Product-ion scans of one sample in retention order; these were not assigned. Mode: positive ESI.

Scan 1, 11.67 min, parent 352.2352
333.2072[8]
318.2136[19]
317.2117[89]
315.1931[10]
305.2128[18]
299.1991[19]
290.2188[21]
289.2152[100]
275.1988[16]
272.2096[17]
271.2060[90]
263.2019[10]
253.1956[9]
248.1738[9]
247.1688[51]
245.1865[10]
232.1756[9]
231.1747[31]
229.1944[17]
229.1628[11]
219.1730[8]
215.1787[8]
213.1630[30]
205.1243[12]
203.1765[8]
201.1619[11]
187.1468[8]
177.1281[10]
175.1462[8]
159.1160[8]
133.1023[9]
121.1015[8]
119.0865[8]
109.1016[7]
107.0858[9]
95.0488[28]

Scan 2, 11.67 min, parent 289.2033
272.2065[19]
271.2046[100]
253.1949[18]
247.2050[15]
232.1789[12]
231.1727[61]
229.1924[22]
227.1766[16]
214.1665[11]
213.1635[61]
203.1775[19]
189.1626[23]
187.1487[25]
177.1280[12]
173.1326[21]
171.1162[17]
159.1182[22]
157.0995[20]
147.1163[14]
145.1023[12]
143.0833[12]
133.1031[17]
131.0853[12]
125.0940[13]
121.1028[21]
119.0849[37]
109.1042[11]
107.0842[20]
105.0697[21]
95.0861[15]
95.0502[28]
93.0689[21]
85.0668[12]
83.0510[15]
81.0688[14]
69.0692[14]

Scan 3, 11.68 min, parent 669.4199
337.2253[2]
336.2249[21]
335.2216[100]
318.2141[14]
317.2112[65]
290.2192[3]
289.2156[17]
271.2051[2]

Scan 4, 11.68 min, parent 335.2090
318.2144[13]
317.2111[54]
299.1998[12]
290.2174[10]
289.2153[41]
275.2001[11]
272.2092[19]
271.2053[100]
253.1947[15]
247.2059[17]
231.1738[47]
229.1949[29]
227.1791[11]
214.1662[9]
213.1633[50]
203.1781[13]
187.1476[15]
177.1280[33]
173.1326[11]
171.1169[12]
165.0917[22]
159.1157[21]
157.1010[13]
149.1331[9]
147.1154[14]
147.0798[11]
145.1015[12]
133.1017[12]
121.1010[14]
119.0855[17]
109.1008[14]
107.0856[19]
99.0440[10]
95.0850[12]
95.0489[74]
81.0702[9]

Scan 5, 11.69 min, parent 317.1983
299.2005[26]
289.2143[23]
272.2080[20]
271.2043[100]
257.1882[16]
253.1934[17]
235.1351[20]
231.1746[31]
229.1967[29]
213.1624[70]
203.1785[16]
201.1300[15]
197.1336[15]
187.1465[18]
185.1313[15]
177.1258[20]
173.1306[20]
171.1162[22]
161.1330[15]
159.1155[28]
157.1002[19]
147.1159[28]
147.0808[57]
145.1013[25]
139.0773[16]
135.1167[23]
133.1028[20]
121.1010[22]
119.0882[16]
109.1008[19]
107.0861[25]
105.0719[15]
95.0848[23]
95.0497[82]
93.0710[19]
81.0694[24]

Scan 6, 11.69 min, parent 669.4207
337.2258[2]
336.2241[22]
335.2211[100]
318.2150[14]
317.2111[67]
290.2212[3]
289.2158[18]

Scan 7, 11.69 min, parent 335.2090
318.2152[11]
317.2112[56]
299.1996[10]
289.2157[43]
275.1989[11]
272.2090[20]
271.2059[100]
253.1937[17]
247.2047[16]
231.1739[48]
229.1934[27]
227.1798[12]
213.1630[48]
203.1786[13]
187.1462[16]
177.1266[31]
175.1460[9]
173.1318[12]
171.1164[9]
165.0907[14]
159.1167[18]
157.1007[13]
149.1312[11]
147.1151[14]
147.0801[9]
145.1013[13]
133.0999[15]
121.1003[15]
119.0851[18]
109.1013[13]
107.0855[19]
99.0442[10]
95.0845[12]
95.0491[79]
83.0484[9]
81.0700[10]

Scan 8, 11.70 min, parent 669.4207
337.2262[2]
336.2245[21]
335.2213[100]
318.2134[15]
317.2105[69]
290.2185[3]
289.2157[18]
271.2061[2]

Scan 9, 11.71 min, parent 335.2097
318.2146[12]
317.2106[56]
299.2009[11]
289.2164[38]
275.2027[10]
272.2085[18]
271.2052[100]
253.1948[15]
247.2063[15]
231.1739[47]
229.1937[27]
227.1792[12]
213.1640[51]
203.1792[13]
189.1632[10]
187.1473[16]
185.1325[9]
177.1269[34]
173.1315[13]
171.1159[12]
165.0907[9]
161.1317[9]
159.1161[18]
157.1006[13]
149.1315[10]
147.1173[14]
145.1010[14]
133.1007[13]
131.0849[8]
121.1012[11]
119.0851[16]
109.1006[13]
107.0854[20]
95.0846[10]
95.0493[77]
81.0694[9]

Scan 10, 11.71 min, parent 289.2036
272.2089[16]
271.2053[100]
253.1935[18]
247.2045[17]
231.1744[56]
229.1969[27]
227.1761[14]
214.1665[15]
213.1622[73]
203.1782[21]
189.1623[16]
187.1486[31]
185.1297[14]
177.1267[11]
173.1303[18]
171.1179[16]
163.1113[12]
159.1159[25]
157.0989[19]
149.1343[18]
147.1185[21]
145.1004[24]
143.0855[11]
135.1149[11]
133.1001[23]
131.0857[14]
121.1007[20]
119.0856[32]
109.0998[21]
107.0851[27]
95.0856[17]
95.0492[39]
93.0706[15]
83.0850[14]
83.0487[16]
81.0695[13]

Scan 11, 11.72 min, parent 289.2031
272.2085[21]
271.2057[100]
253.1928[27]
247.2060[18]
232.1764[15]
231.1742[82]
229.1955[30]
227.1792[22]
214.1683[19]
213.1623[87]
203.1796[25]
189.1622[23]
187.1481[29]
185.1353[16]
177.1264[20]
173.1312[23]
171.1156[26]
161.1314[17]
159.1158[33]
157.1014[30]
149.1312[14]
147.1166[27]
145.1019[35]
143.0869[15]
135.1169[15]
133.1013[22]
131.0855[16]
121.0992[30]
119.0854[27]
109.1001[18]
107.0848[32]
95.0846[26]
95.0496[47]
93.0704[17]
83.0487[14]
81.0693[23]

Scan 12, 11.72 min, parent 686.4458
353.2550[5]
352.2479[28]
336.2242[19]
335.2207[100]
318.2135[2]
317.2122[11]
289.2141[2]

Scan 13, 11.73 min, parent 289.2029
272.2086[17]
271.2044[100]
253.1953[20]
247.2041[19]
232.1760[12]
231.1745[75]
229.1951[24]
227.1779[14]
214.1673[11]
213.1631[71]
203.1803[26]
189.1636[16]
187.1469[30]
185.1314[12]
177.1275[14]
173.1322[18]
171.1181[22]
161.1326[11]
159.1174[22]
157.1025[22]
147.1167[22]
145.1002[23]
143.0844[17]
135.1151[14]
133.1007[27]
131.0861[14]
121.1014[21]
119.0850[29]
109.1000[21]
107.0858[31]
105.0693[22]
95.0864[20]
95.0486[37]
93.0691[14]
83.0489[21]
81.0693[15]

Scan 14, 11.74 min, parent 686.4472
353.2526[6]
352.2473[29]
337.2245[3]
336.2241[20]
335.2213[100]
318.2173[2]
317.2102[11]
289.2137[3]

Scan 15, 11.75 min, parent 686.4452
353.2517[5]
352.2481[25]
336.2240[20]
335.2212[100]
318.2126[2]
317.2116[12]
289.2180[2]

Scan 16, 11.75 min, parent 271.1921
253.1914[49]
229.1923[34]
227.1767[69]
225.1617[22]
216.1497[26]
213.1667[76]
211.1490[27]
202.1283[25]
201.1347[33]
199.1475[23]
197.1352[45]
187.1446[33]
185.1326[48]
183.1161[23]
173.1302[68]
171.1197[54]
169.0972[25]
159.1140[100]
158.1084[23]
157.1008[88]
155.0903[25]
147.1168[59]
145.1017[68]
143.0832[55]
133.0990[24]
131.0851[23]
129.0663[32]
119.0863[50]
107.0864[39]
105.0700[41]
95.0856[32]
93.0698[43]
83.0841[23]
81.0706[34]
79.0540[24]
69.0687[28]

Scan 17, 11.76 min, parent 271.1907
253.1909[100]
229.1984[29]
229.1573[30]
228.1800[32]
227.1787[45]
225.1588[28]
215.1417[25]
213.1656[74]
211.1461[40]
199.1496[32]
197.1337[56]
189.1633[33]
187.1454[24]
187.1096[28]
185.1343[70]
183.1160[50]
173.1283[31]
171.1171[84]
169.1003[36]
161.1377[31]
159.1158[66]
157.1020[85]
155.0838[35]
147.1148[57]
145.0995[63]
143.0866[79]
131.0845[31]
129.0689[31]
121.1024[29]
119.0831[62]
109.1020[45]
107.0850[51]
105.0715[58]
93.0706[49]
83.0852[24]
81.0722[41]

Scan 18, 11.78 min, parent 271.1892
253.1949[53]
242.0630[28]
229.1959[33]
227.1823[49]
215.1546[22]
213.1626[52]
213.1263[29]
211.1556[22]
202.1339[23]
201.1229[23]
197.1324[27]
187.1443[27]
187.1150[22]
185.1302[40]
183.1150[23]
173.1286[39]
171.1147[67]
169.1057[24]
161.1360[21]
159.1156[76]
159.0783[24]
157.1015[100]
155.0841[26]
147.1152[30]
145.0974[33]
143.0872[41]
133.1038[23]
131.0838[62]
121.0981[38]
119.0866[34]
117.0671[30]
107.0870[48]
105.0660[37]
95.0839[21]
93.0680[24]
81.0690[26]

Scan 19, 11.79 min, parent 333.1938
317.2105[53]
299.1997[11]
289.2150[39]
275.2007[11]
271.2054[100]
257.1884[8]
253.1952[17]
247.2065[17]
231.1735[48]
229.1942[27]
227.1795[11]
215.1425[9]
213.1633[51]
203.1784[12]
197.1336[9]
189.1628[9]
187.1462[16]
177.1274[29]
175.1461[8]
173.1326[14]
171.1167[8]
161.1310[9]
159.1165[18]
157.1016[12]
149.1314[10]
147.1177[12]
145.1008[13]
133.1005[12]
121.1004[14]
119.0853[15]
109.1011[14]
107.0848[18]
99.0443[10]
95.0852[10]
95.0494[57]
83.0488[9]

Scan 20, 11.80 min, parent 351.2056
333.2046[14]
318.2159[17]
317.2111[99]
315.1945[9]
305.2105[23]
299.2003[23]
290.2201[16]
289.2147[100]
275.1998[17]
272.2080[16]
271.2046[92]
263.2000[13]
253.1918[14]
248.1783[10]
247.1697[61]
245.1901[13]
231.1732[41]
229.1917[16]
227.1764[10]
219.1750[15]
213.1625[30]
205.1216[9]
203.1791[10]
201.1622[8]
187.1447[8]
177.1274[14]
164.0795[7]
163.0753[65]
159.1153[10]
147.1162[10]
135.0796[38]
121.1003[12]
119.0866[10]
109.0999[10]
95.0843[7]
95.0491[30]

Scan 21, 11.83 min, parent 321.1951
303.1904[13]
277.1957[7]
263.1679[10]
261.1638[8]
259.2040[7]
217.1605[9]
215.1914[7]
208.1712[7]
203.1410[9]
201.1694[9]
189.1568[8]
177.1263[12]
173.1452[9]
171.1085[7]
161.1252[14]
159.1144[18]
152.0873[9]
151.0744[100]
149.0597[23]
148.1179[7]
147.1101[9]
145.0977[14]
133.0963[13]
133.0605[17]
121.0984[12]
119.0849[7]
112.0809[7]
111.0788[7]
109.0989[10]
107.0848[14]
105.0733[17]
97.1059[7]
95.0855[12]
83.0847[10]
81.0709[10]
79.0573[15]

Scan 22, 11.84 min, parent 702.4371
685.4386[4]
683.4122[6]
683.3542[4]
651.3569[5]
535.3231[4]
489.4441[4]
370.2495[4]
369.2944[7]
369.2290[4]
368.2480[15]
366.2308[4]
353.3029[6]
353.2468[8]
352.2407[37]
351.3121[9]
351.2150[89]
349.2804[6]
349.1912[4]
337.2166[4]
336.2245[20]
335.2219[100]
333.2027[19]
318.2305[5]
317.2068[14]
315.1907[4]
299.1960[5]
289.2135[9]
287.2444[4]
185.1124[4]

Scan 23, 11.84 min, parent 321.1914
319.2496[5]
303.2025[16]
287.2158[6]
263.1588[12]
217.1785[8]
215.1725[6]
205.1526[6]
193.1546[7]
189.1270[8]
177.1264[10]
173.1374[6]
169.0963[7]
163.1497[8]
161.1335[7]
153.1307[9]
152.0807[14]
151.0750[100]
149.0617[20]
147.1141[8]
145.1007[6]
135.1171[6]
133.0999[13]
133.0633[8]
123.0769[5]
113.0938[5]
109.1030[6]
107.0874[11]
105.0694[17]
97.0693[6]
95.0851[8]
95.0477[7]
91.0539[8]
81.0693[15]
80.0553[6]
79.0536[13]
69.0665[7]

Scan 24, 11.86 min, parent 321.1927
303.2019[7]
284.2312[7]
263.1623[8]
235.1798[8]
212.1491[5]
199.1440[5]
189.1214[6]
185.1307[7]
177.1256[5]
175.1104[6]
173.1305[7]
161.1313[7]
159.1207[9]
153.1028[6]
152.0777[13]
151.0745[100]
150.1677[5]
150.0603[6]
149.0601[14]
147.1234[6]
135.1191[10]
135.0768[5]
133.1076[9]
133.0689[9]
131.0845[10]
121.0991[6]
119.0884[6]
110.1028[5]
109.0999[10]
107.0858[5]
105.0706[14]
95.0858[6]
91.0543[8]
83.0835[6]
81.0657[5]
79.0548[12]

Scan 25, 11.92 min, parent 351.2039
333.2068[19]
317.2119[22]
315.1938[19]
306.2148[11]
305.2101[34]
291.1960[11]
289.2143[20]
287.1972[11]
275.2068[5]
273.1817[6]
271.2042[16]
263.1998[17]
248.1717[17]
247.1682[100]
245.1894[18]
231.1731[12]
229.1585[11]
227.1773[5]
219.1739[17]
213.1639[6]
203.1781[5]
203.1388[5]
201.1644[9]
191.1449[5]
187.1440[6]
163.1485[6]
163.0744[22]
159.1151[6]
149.0959[8]
135.0788[15]
121.1021[5]
119.0840[5]
107.0853[5]
95.0841[6]
95.0499[7]
85.0297[7]

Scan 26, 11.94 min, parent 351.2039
334.2058[6]
333.2056[21]
317.2102[18]
315.1954[17]
306.2140[6]
305.2119[33]
291.1952[10]
289.2147[18]
287.1982[9]
275.1640[5]
273.1866[5]
271.2063[14]
263.1984[19]
248.1700[20]
247.1687[100]
245.1892[15]
231.1745[9]
229.1585[15]
221.1860[5]
219.1751[16]
213.1625[5]
201.1625[9]
191.1769[5]
163.1473[5]
163.0760[13]
159.1158[4]
149.0944[6]
145.1004[4]
135.0793[6]
121.1026[5]
119.0850[5]
109.1033[5]
107.0844[7]
95.0871[4]
95.0487[8]
85.0287[6]

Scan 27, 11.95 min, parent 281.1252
245.1192[11]
217.1211[12]
201.1259[17]
199.1162[11]
175.0766[11]
159.1019[11]
157.1026[11]
149.0597[14]
147.0813[12]
145.1044[9]
139.0717[9]
137.0222[19]
133.1057[9]
131.0882[12]
123.0452[13]
121.1002[76]
119.0887[11]
117.0722[9]
111.0435[15]
107.0874[23]
107.0500[16]
106.0750[11]
105.0698[100]
99.0431[72]
97.0676[9]
95.0869[10]
95.0477[11]
94.0702[11]
93.0707[96]
91.0553[27]
81.0691[72]
79.0538[38]
77.0374[24]
71.0478[33]
69.0689[13]
67.0576[10]

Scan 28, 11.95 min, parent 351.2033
334.2101[6]
333.2044[22]
317.2122[17]
316.2009[5]
315.1925[13]
306.2181[8]
305.2116[37]
291.1963[11]
289.2170[14]
287.2006[12]
275.1629[7]
273.1848[5]
271.2062[14]
263.2011[18]
248.1713[17]
247.1684[100]
245.1894[18]
231.1681[6]
229.1581[18]
219.1740[20]
213.1640[5]
205.1576[4]
203.1772[5]
201.1630[9]
187.1463[5]
163.0759[13]
159.1157[6]
149.0960[6]
135.0800[5]
123.0427[5]
121.1022[6]
119.0858[6]
107.0851[5]
95.0847[4]
95.0491[6]
85.0289[6]

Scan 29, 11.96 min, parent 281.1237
246.1136[7]
227.1398[6]
199.1104[10]
171.1166[6]
163.1151[7]
159.1123[7]
159.0786[6]
157.0997[9]
153.0535[8]
149.0645[7]
147.0816[10]
145.1045[6]
143.0846[7]
142.0780[6]
135.1196[11]
131.0870[8]
129.0753[6]
122.0988[6]
121.0997[58]
121.0663[11]
119.0883[15]
111.0445[7]
107.0834[11]
107.0488[10]
106.0746[6]
105.0695[100]
99.0441[48]
97.0624[8]
95.0828[15]
93.0703[62]
91.0531[12]
82.0741[6]
81.0694[69]
79.0557[24]
71.0479[13]
69.0714[6]

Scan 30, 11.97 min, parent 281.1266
245.1223[11]
201.1304[9]
199.1102[12]
187.0957[9]
175.1217[11]
171.1175[9]
159.1124[9]
157.1023[19]
149.0622[13]
147.0831[16]
145.1028[16]
145.0711[9]
143.0860[13]
135.1165[11]
135.0548[10]
133.0997[8]
133.0620[11]
129.0693[12]
121.1022[56]
121.0667[17]
119.0862[15]
109.0339[15]
107.0846[24]
107.0493[18]
106.0751[9]
105.0695[100]
99.0457[39]
97.0666[14]
95.0857[12]
93.0708[74]
91.0537[23]
82.0691[10]
81.0696[80]
79.0535[28]
77.0372[11]
71.0489[18]

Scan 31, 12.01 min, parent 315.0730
301.0648[14]
300.1521[4]
300.0613[100]
299.2052[6]
289.3072[4]
289.2162[7]
271.2027[8]
253.1527[4]
247.2003[4]
235.1266[4]
231.1269[4]
213.1552[8]
207.1298[4]
201.1311[7]
191.1587[4]
188.0997[4]
187.1435[5]
183.1151[6]
173.1364[12]
169.1016[5]
168.0049[6]
159.0510[4]
147.0761[15]
146.0947[4]
133.0994[4]
131.0881[5]
129.1038[4]
129.0706[8]
125.1277[4]
123.1138[5]
119.0931[5]
109.1160[4]
108.0512[4]
107.0821[3]
99.0421[4]
95.0822[7]

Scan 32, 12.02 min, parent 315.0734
302.0772[4]
301.0672[18]
300.0629[100]
299.2029[3]
289.2257[4]
271.2049[6]
253.1930[3]
213.1663[2]
201.1289[3]
187.1416[2]
177.1706[2]
177.1282[3]
173.1314[3]
173.0933[3]
171.0910[3]
168.0060[6]
165.1050[3]
161.1292[2]
159.1220[3]
159.0830[3]
147.1168[4]
147.0815[7]
145.0650[4]
143.0881[4]
137.1325[2]
135.0769[4]
133.0627[2]
131.0829[4]
121.1037[2]
105.0723[3]
97.0993[2]
95.0487[4]
93.0739[4]
91.0602[2]
81.0754[3]
69.0315[2]

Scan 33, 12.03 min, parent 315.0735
302.0642[3]
301.0667[20]
300.0628[100]
289.2100[3]
271.2088[2]
168.0063[5]
147.0774[2]
145.0980[2]
133.1021[2]
119.0872[2]

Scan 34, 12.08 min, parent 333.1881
317.2093[100]
299.1964[54]
289.2158[93]
288.1998[18]
287.1984[70]
281.1852[17]
271.2048[98]
261.2245[21]
253.1968[19]
247.1755[24]
243.2117[22]
231.1743[24]
229.1947[26]
219.1707[20]
213.1687[37]
205.1572[21]
201.1286[19]
191.1423[18]
187.1499[26]
187.1111[17]
175.1105[25]
173.1287[22]
173.0943[24]
163.0756[58]
159.1133[20]
149.1243[18]
147.0792[49]
145.1059[18]
135.0760[17]
123.1161[20]
119.0851[19]
109.1005[21]
107.0827[39]
95.0844[19]
95.0495[36]
93.0698[19]

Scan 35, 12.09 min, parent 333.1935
317.2078[67]
315.1955[28]
299.1979[47]
289.2155[46]
288.1979[35]
287.1992[90]
271.2049[100]
269.1946[27]
247.2004[24]
231.1761[21]
217.1203[19]
215.1407[18]
213.1621[22]
205.1272[20]
201.1261[25]
191.1061[57]
189.1321[24]
177.0937[21]
173.0959[18]
163.0759[82]
161.0945[26]
159.1149[33]
157.0989[22]
147.0833[40]
145.0980[18]
145.0673[19]
137.0595[27]
135.0819[17]
133.1011[22]
123.1165[22]
119.0859[25]
107.0858[23]
105.0689[19]
95.0841[18]
95.0497[44]
69.0701[23]

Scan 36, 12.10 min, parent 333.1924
317.2089[26]
315.1939[27]
299.2009[14]
289.2133[14]
288.2005[27]
287.1996[100]
271.2062[24]
269.1914[19]
259.2058[19]
245.1891[12]
231.1767[13]
231.1407[10]
227.1742[10]
219.1353[15]
215.1424[10]
213.1617[15]
203.1055[9]
191.1064[35]
177.0914[11]
175.1117[10]
173.0960[14]
164.0810[11]
163.0760[65]
161.0963[9]
161.0599[9]
159.1181[9]
147.1130[9]
147.0820[19]
137.0597[12]
133.1009[11]
123.1177[13]
107.0860[10]
97.1009[12]
95.0865[10]
95.0485[12]
69.0693[19]

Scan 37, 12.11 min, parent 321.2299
303.2276[29]
285.2179[12]
227.1782[8]
199.1471[7]
187.1449[17]
177.1301[51]
175.1083[8]
173.1296[8]
161.1316[12]
161.0886[8]
159.1170[7]
157.1039[9]
151.0743[12]
149.1449[10]
147.1199[12]
147.0775[9]
145.1029[8]
135.1216[8]
133.1002[17]
131.0861[13]
123.1168[12]
121.1032[13]
119.0871[12]
109.1018[17]
107.0845[13]
105.0689[10]
99.0436[17]
96.0513[14]
95.0844[16]
95.0489[100]
93.0709[14]
91.0562[9]
83.0850[14]
81.0719[14]
79.0529[11]
69.0679[7]

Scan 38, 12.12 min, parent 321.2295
303.2338[27]
285.2236[15]
245.1884[19]
227.1769[11]
187.1472[9]
177.1279[64]
171.1166[9]
165.0882[12]
161.1347[9]
161.0929[12]
159.1171[16]
151.0709[12]
149.1306[14]
147.1139[10]
145.1004[9]
143.0846[11]
137.0980[10]
135.1192[10]
133.1007[26]
131.0831[11]
123.0777[12]
122.1075[11]
121.1004[19]
119.0846[17]
109.0998[14]
109.0643[11]
107.0849[16]
99.0450[19]
95.0844[41]
95.0488[100]
93.0715[13]
91.0553[11]
85.0638[11]
83.0850[12]
83.0478[9]
81.0684[31]

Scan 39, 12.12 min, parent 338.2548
322.2385[13]
321.2425[17]
305.2335[13]
304.2342[19]
303.2347[74]
287.2086[14]
285.2166[34]
245.1950[13]
243.1707[12]
241.2008[12]
228.1787[13]
227.1838[12]
201.1567[11]
185.1326[12]
177.1304[37]
171.1148[13]
169.0993[12]
165.0894[13]
163.1121[14]
161.1326[18]
161.0942[12]
159.1171[13]
147.1129[12]
133.1003[12]
131.0896[12]
121.0993[15]
119.0843[23]
109.1043[17]
105.0695[11]
99.0442[25]
95.0837[20]
95.0485[100]
93.0684[12]
81.0677[13]
71.0479[12]
69.0662[12]

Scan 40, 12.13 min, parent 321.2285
303.2289[34]
285.2243[10]
263.1970[10]
227.1764[11]
207.1767[8]
203.1387[8]
189.1575[9]
178.1337[10]
177.1268[70]
173.1309[9]
171.1183[9]
165.0901[12]
161.1321[13]
161.0938[9]
159.1173[18]
157.0990[10]
147.1155[9]
147.0847[11]
145.1041[14]
135.0784[9]
133.1020[20]
123.0787[9]
121.1001[18]
119.0857[20]
109.1000[18]
109.0637[10]
107.0846[24]
105.0707[17]
99.0820[8]
99.0439[19]
95.0852[29]
95.0499[100]
85.0645[13]
81.0705[21]
79.0534[8]
71.0496[13]

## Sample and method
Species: Eremophila macmillaniana
MS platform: micrOTOF-Q II
Preparation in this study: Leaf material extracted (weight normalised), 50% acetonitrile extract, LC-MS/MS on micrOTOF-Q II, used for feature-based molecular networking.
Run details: material: leaf extract; setting: eremean; phylogenetic clade: h11
Title: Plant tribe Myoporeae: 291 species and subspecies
